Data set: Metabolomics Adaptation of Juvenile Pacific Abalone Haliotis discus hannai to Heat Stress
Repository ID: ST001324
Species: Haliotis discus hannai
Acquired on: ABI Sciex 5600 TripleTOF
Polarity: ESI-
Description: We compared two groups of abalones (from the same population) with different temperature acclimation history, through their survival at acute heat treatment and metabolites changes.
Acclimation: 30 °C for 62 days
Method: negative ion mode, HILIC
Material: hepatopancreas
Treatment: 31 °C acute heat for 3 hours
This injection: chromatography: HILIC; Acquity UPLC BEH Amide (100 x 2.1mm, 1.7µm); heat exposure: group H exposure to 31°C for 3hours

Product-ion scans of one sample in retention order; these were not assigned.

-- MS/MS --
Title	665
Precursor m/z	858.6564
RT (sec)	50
129.054   100
729.493   20
687.484   10
799.537   10
61.989   5
79.957   5
283.203   5
714.521   5
737.490   5
788.438   5
96.964   4
100.006   4
101.005   4
112.955   4
116.927   4
119.972   4
280.102   4
292.060   4
317.195   4
327.145   4
665.383   4
668.170   4

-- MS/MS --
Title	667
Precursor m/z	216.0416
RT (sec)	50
108.045   100
79.961   10
80.968   6

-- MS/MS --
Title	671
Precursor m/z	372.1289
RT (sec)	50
264.120   100
247.017   36
140.032   23
176.033   17
79.956   13
138.022   13
80.968   10
119.978   10
124.006   10
127.051   10
129.057   10
248.023   10
59.014   7
61.989   7
109.036   7
130.060   7
140.985   7
166.013   7
202.014   7
203.997   7
211.139   7
236.132   7

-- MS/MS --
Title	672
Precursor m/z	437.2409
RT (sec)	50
59.013   100
122.970   80
129.054   80
371.230   80
372.176   80
119.973   60
124.009   60
363.975   60
91.056   40
96.959   40
121.028   40
218.019   40
268.134   40
339.204   40
355.078   40
357.210   40
369.216   40
401.240   40
419.162   40
169.102   20
175.035   20
186.119   20

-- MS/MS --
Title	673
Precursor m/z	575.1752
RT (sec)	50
119.975   100
122.976   49
129.056   6
94.983   4

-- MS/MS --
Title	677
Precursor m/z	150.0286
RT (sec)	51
41.999   100
63.962   31

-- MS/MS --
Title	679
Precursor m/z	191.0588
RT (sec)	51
164.036   100
80.965   81
79.956   68
59.017   6

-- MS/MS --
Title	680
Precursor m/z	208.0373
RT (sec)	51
79.957   100
124.006   53
122.973   29
80.965   27
41.999   19
94.981   15
106.982   12
59.016   8
61.991   8
81.951   8
82.958   8
119.979   8
121.989   8
164.040   8

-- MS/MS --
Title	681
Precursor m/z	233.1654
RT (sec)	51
59.013   100
80.968   67
91.056   67
115.054   67
124.006   67
154.945   67
162.053   67
196.908   67
41.998   33
78.918   33
79.957   33
92.053   33
94.979   33
96.959   33
106.979   33
109.026   33
110.028   33
119.016   33
122.976   33
134.065   33
135.047   33
136.938   33

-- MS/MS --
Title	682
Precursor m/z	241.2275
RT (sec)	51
41.999   100
198.067   54
119.973   26
96.959   23
129.053   20
79.961   12
84.009   12
241.225   12
109.998   7
225.023   7
69.011   5
74.989   5
80.967   5
83.025   5
124.018   5
138.970   5
169.158   5
170.064   5
184.007   5

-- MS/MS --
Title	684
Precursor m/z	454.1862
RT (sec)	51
424.148   100
454.189   100
119.976   67
124.012   67
125.036   67
202.056   67
228.199   67
234.076   67
306.077   67
80.967   33
115.038   33
116.047   33
119.038   33
121.022   33
122.983   33
129.053   33
130.060   33
172.049   33
189.076   33
212.092   33
219.087   33
231.076   33

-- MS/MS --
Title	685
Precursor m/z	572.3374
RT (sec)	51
119.973   100
61.989   6

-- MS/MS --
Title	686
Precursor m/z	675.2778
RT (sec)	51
337.113   100
190.047   41
307.108   36
319.105   24
121.030   19
289.099   10
116.048   8
162.050   5
220.061   5

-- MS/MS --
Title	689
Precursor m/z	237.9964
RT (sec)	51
80.966   100
81.951   21
82.065   21
96.961   21
102.947   21
124.004   21
130.004   21
133.992   21
178.017   21
41.998   10
79.962   10
102.001   10
106.981   10
112.939   10
119.978   10
121.996   10
128.011   10
156.012   10
160.010   10
175.015   10
221.008   10
227.208   10

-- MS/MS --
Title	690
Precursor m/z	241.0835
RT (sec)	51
41.999   100
198.065   76
79.957   46
119.973   45
96.956   25
84.006   14
129.059   14
225.025   14
78.917   6
80.967   6
85.030   6
143.081   6
184.001   6

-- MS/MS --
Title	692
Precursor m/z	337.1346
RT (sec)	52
190.051   100
121.028   64
150.055   61
116.051   56
246.092   52
132.044   29
307.107   23
289.094   21
93.033   21
128.050   20
156.046   19
131.038   10
162.053   9
41.999   9
202.050   9
197.069   8
163.041   8
160.040   8
146.060   7
147.042   7
172.038   5
234.093   5

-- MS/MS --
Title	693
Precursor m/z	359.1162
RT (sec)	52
190.051   100
246.092   54
116.047   53
132.045   47
121.027   46
307.102   32
150.053   29
128.050   24
122.975   18
156.044   15
289.094   15
59.014   11
93.032   11
119.976   11
129.053   11
131.033   11
138.067   11
153.091   11
160.035   11
162.055   11
243.029   11
109.030   7

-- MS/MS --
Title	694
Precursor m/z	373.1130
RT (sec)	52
277.214   100
80.966   60
307.100   60
59.012   45
129.056   45
247.006   45
61.988   30
126.903   30
127.050   30
190.055   30
225.006   30
265.124   30
356.994   30
73.027   15
95.032   15
116.054   15
119.970   15
122.981   15
124.009   15
150.019   15
153.972   15
163.037   15

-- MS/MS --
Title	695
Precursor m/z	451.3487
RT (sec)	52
371.200   100
186.088   60
119.972   36
169.060   36
61.989   24
113.033   24
255.227   24
433.311   24
63.991   12
79.959   12
80.961   12
99.041   12
110.032   12
122.978   12
124.005   12
129.053   12
162.026   12
163.042   12
165.056   12
200.129   12
225.183   12
277.207   12

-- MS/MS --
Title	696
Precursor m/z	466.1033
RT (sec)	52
241.000   100
96.960   20
451.327   20
91.054   15
129.056   15
78.915   10
119.979   10
122.975   10
124.007   10
130.060   10
215.088   10
256.230   10
59.012   5
61.988   5
128.068   5
169.087   5
179.029   5
210.015   5
259.151   5
273.156   5
296.096   5
320.017   5

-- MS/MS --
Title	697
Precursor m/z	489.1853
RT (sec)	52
190.049   100
289.101   58
307.105   48
319.107   48
121.027   38
337.110   38
466.083   38
116.053   29
119.982   29
129.054   29
163.035   29
202.046   29
96.959   19
103.002   19
122.973   19
162.055   19
164.040   19
213.071   19
220.067   19
240.996   19
337.234   19
385.250   19

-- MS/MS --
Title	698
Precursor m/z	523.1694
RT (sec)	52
330.254   100
96.959   75
122.975   75
220.063   75
289.096   75
307.115   75
311.075   75
319.112   75
337.123   75
129.059   50
190.049   50
255.225   50
329.241   50
42.000   25
59.013   25
116.045   25
119.982   25
121.028   25
124.970   25
135.051   25
137.004   25
163.046   25

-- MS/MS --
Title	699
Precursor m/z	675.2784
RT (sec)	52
337.115   100
190.051   58
307.105   42
319.102   27
121.028   26
289.101   16
595.386   16
116.048   13
202.050   13
220.067   13
675.269   13
162.062   7
163.044   7
213.067   7
243.079   7
330.261   7
336.221   7
337.232   7
489.258   7
523.147   7
615.245   7

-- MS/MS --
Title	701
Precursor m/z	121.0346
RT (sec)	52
79.960   100
80.956   46
59.015   26
92.026   10
121.031   6

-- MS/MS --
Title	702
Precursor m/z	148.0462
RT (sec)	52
102.031   100
131.035   53
92.048   32
130.027   24
79.957   16
94.032   16
120.045   16
66.001   8
78.030   8
80.951   8
106.023   8
118.023   8
121.038   8
42.005   7
50.000   7
61.988   7
81.954   7
86.025   7
103.120   7
108.025   7
122.831   7
129.013   7

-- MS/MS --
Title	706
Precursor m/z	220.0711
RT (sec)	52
82.962   100
80.966   60
79.957   41
81.953   33
205.122   33
133.994   25
192.014   25
61.990   16
100.934   16
106.979   16
108.975   16
135.986   16
68.011   8
72.990   8
96.961   8
106.040   8
110.025   8
119.972   8
120.962   8
121.956   8
122.984   8
131.036   8

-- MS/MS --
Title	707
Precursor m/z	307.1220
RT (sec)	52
80.965   100
93.033   100
119.975   75
129.054   75
91.058   50
150.055   50
61.983   25
79.960   25
109.030   25
120.979   25
124.007   25
125.012   25
127.011   25
161.025   25
162.021   25
184.974   25
187.016   25
199.053   25
204.989   25
206.007   25
227.003   25
243.035   25

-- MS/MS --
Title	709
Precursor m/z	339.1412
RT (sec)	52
119.976   100
183.011   34
79.955   27
59.013   21
121.028   21
122.976   21
136.076   21
190.043   21
248.098   21
297.122   21
91.057   14
112.954   14
129.064   14
132.050   14
146.023   14
150.058   14
152.060   14
159.062   14
160.040   14
191.061   14
192.055   14
195.001   14

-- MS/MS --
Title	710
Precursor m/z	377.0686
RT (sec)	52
165.019   100
177.015   80
205.015   75
275.024   66
119.976   62
231.028   47
287.019   46
163.003   45
281.246   41
339.196   40
349.050   39
219.032   36
259.027   32
173.055   25
178.999   25
191.001   25
245.018   25
247.023   25
249.040   25
317.027   25
329.029   25
359.036   25

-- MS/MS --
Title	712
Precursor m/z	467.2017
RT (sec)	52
129.054   100
200.137   32
80.915   32
169.100   15
385.239   7
183.114   5
241.002   5
309.231   4

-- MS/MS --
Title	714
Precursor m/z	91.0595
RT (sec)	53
59.966   100
74.989   25
61.967   21

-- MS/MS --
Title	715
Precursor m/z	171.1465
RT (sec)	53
42.000   100
59.014   100
70.994   50
73.032   50
75.007   50
95.947   50
96.963   50
141.053   50
143.060   50
144.039   50
43.016   43
78.968   43
79.954   43
82.994   43
86.006   43
87.009   43
89.011   43
99.003   43
120.058   43
127.118   43
134.975   43
164.122   43

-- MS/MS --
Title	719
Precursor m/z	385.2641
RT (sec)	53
200.139   100
169.098   55
183.112   15
201.122   14
84.006   12
309.231   12
268.203   9
87.055   8
221.165   5
125.108   5
155.118   4

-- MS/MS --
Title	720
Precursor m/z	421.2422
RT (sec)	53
200.141   100
385.242   59
169.096   40
309.226   23
268.208   12
183.114   10
201.122   8
353.220   8
87.055   6
284.996   6
311.082   6
61.988   5
119.978   5
221.161   5
241.008   5
247.021   5

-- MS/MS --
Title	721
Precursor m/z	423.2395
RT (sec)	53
385.239   100
200.137   38
119.971   30
129.054   20
169.102   12
353.212   12
379.175   12
59.016   8
79.959   8
120.969   8
152.003   8
159.078   8
183.114   8
193.052   8
218.008   8
238.092   8
259.022   8
309.239   8
311.080   8
387.247   8
78.919   4
80.923   4

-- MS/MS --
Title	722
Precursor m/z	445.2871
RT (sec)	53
385.239   100
200.137   71
169.100   35
183.115   19
309.234   14
353.212   7
201.120   6
224.136   4

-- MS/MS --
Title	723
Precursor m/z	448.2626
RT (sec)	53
61.989   100

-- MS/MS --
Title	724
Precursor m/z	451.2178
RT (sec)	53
371.192   100
169.058   71
186.084   70
61.987   50
110.028   15
119.978   15
144.075   15
329.182   15
339.167   15
63.991   10
122.975   10
195.007   10
207.137   10
225.158   10
255.238   10
282.128   10
283.272   10
407.201   10
78.913   5
79.955   5
84.007   5
91.053   5

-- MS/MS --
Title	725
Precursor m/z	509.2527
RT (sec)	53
122.975   100
79.956   6
94.979   5

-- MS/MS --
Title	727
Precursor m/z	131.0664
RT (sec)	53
99.926   100
100.933   100
115.915   100
41.007   86
42.001   86
59.016   86

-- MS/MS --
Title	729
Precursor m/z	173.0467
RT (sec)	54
136.934   100
46.995   50
63.964   18
76.971   14
131.040   14
154.947   14
42.000   5
59.015   5
64.968   5
65.997   5
68.996   5
77.976   5
78.919   5
79.959   5
86.021   5
95.952   5
143.063   5

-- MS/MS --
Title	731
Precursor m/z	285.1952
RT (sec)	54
59.013   100
257.008   46
122.975   12
61.989   10
78.919   10
79.956   10
213.014   10
225.166   10
83.048   7
201.025   7
207.148   7
129.059   5
229.012   5
238.966   5

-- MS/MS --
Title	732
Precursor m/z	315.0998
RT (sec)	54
161.130   100
91.054   91
122.975   42
255.227   38
129.054   30
78.919   24
80.916   24
109.067   18
119.970   18
223.031   18
257.006   18
59.013   12
79.956   12
81.068   12
96.959   12
124.007   12
131.051   12
149.101   12
150.027   12
151.081   12
159.113   12
163.048   12

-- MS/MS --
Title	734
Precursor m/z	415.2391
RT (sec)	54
186.086   100
169.061   54
78.919   36
80.916   30
371.195   23
110.025   19
168.074   19
59.017   15
144.073   15
329.182   15
96.960   11
152.065   11
58.030   8
119.978   8
122.975   8
124.007   8
127.052   8
129.057   8
182.134   8
200.137   8
227.098   8
296.164   8

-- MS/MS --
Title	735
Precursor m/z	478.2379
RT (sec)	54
122.975   100
61.988   50
79.957   7
94.980   7
78.916   5
371.178   5

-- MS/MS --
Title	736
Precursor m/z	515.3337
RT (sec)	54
129.056   100

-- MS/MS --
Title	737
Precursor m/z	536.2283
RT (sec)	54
119.975   100
129.057   17
78.916   7
79.955   7
80.924   7

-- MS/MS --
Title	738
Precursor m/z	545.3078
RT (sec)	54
371.192   100
129.052   42
186.092   16
415.223   16
501.223   16
78.916   11
80.916   11
119.982   11
169.059   11
441.091   11
79.960   5
163.044   5
257.137   5
319.218   5
339.146   5
341.033   5
351.069   5
463.178   5
480.990   5
485.182   5
501.323   5
502.195   5

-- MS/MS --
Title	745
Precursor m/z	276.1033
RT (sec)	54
124.005   100
168.103   20
41.997   17
79.959   17
80.966   10
97.017   10
106.980   7
119.976   7
122.975   7
150.017   7
205.009   7

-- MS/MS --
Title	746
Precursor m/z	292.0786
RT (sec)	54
80.964   100
106.981   71
79.957   45
78.916   22
96.961   22
162.850   22
184.075   22
194.011   22
226.080   22
228.107   22
242.993   22
41.998   11
59.013   11
61.990   11
86.988   11
94.976   11
122.970   11
123.994   11
167.979   11
168.103   11
198.094   11
212.081   11

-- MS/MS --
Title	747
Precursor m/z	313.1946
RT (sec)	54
80.915   100
292.062   24
78.918   18
91.025   18
79.956   12
119.973   12
129.056   12
186.008   12
57.038   6
59.017   6
74.986   6
81.954   6
83.050   6
96.961   6
124.015   6
125.025   6
139.034   6
151.025   6
157.085   6
165.085   6
176.035   6
178.058   6

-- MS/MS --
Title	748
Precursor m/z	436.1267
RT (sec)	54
80.916   100
162.838   23

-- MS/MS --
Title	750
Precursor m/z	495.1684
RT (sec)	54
78.918   100
302.214   13
80.915   5
301.210   5
429.029   5

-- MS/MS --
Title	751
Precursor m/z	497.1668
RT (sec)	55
80.915   100
304.232   19
78.919   14
303.226   13
122.973   6
119.975   4
192.006   4
260.242   4
371.208   4
495.322   4

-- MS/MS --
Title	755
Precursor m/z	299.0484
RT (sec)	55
80.915   100
79.955   33
210.023   14
78.919   9
106.981   9
124.008   9
44.015   7
122.970   7
255.043   7
63.963   5
99.008   5
130.071   5
175.093   5
180.824   5
195.015   5
225.012   5

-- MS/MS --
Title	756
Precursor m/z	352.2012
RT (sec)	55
78.919   100
80.915   68
79.952   11
124.004   11
124.970   11
122.970   5
126.020   5
172.038   5
194.004   5
250.110   5
256.247   5
280.033   5
299.146   5
59.014   5
79.098   5
91.058   5
92.063   5
93.029   5
94.980   5
96.957   5
99.006   5
106.977   5

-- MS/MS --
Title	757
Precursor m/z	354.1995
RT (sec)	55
80.914   100
78.919   12
79.955   12
199.126   12
124.005   6
292.062   6
296.185   6
352.065   6
41.993   5
57.038   5
61.987   5
81.967   5
83.050   5
85.995   5
91.064   5
93.035   5
97.026   5
98.952   5
110.030   5
113.046   5
224.071   5
227.992   5

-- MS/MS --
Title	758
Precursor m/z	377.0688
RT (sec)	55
275.019   100
349.054   53
259.020   52
177.019   44
165.015   43
182.828   41
78.919   28
180.822   28
205.011   28
231.030   28
80.919   22
163.004   22
190.999   22
243.029   22
245.009   22
287.028   22
301.037   22
317.027   22
329.031   22
119.979   17
192.003   17
219.028   17

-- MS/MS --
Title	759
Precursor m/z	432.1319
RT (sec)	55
78.918   100
158.842   23

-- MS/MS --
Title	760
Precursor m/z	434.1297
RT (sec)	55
80.916   100
78.916   85
160.841   47
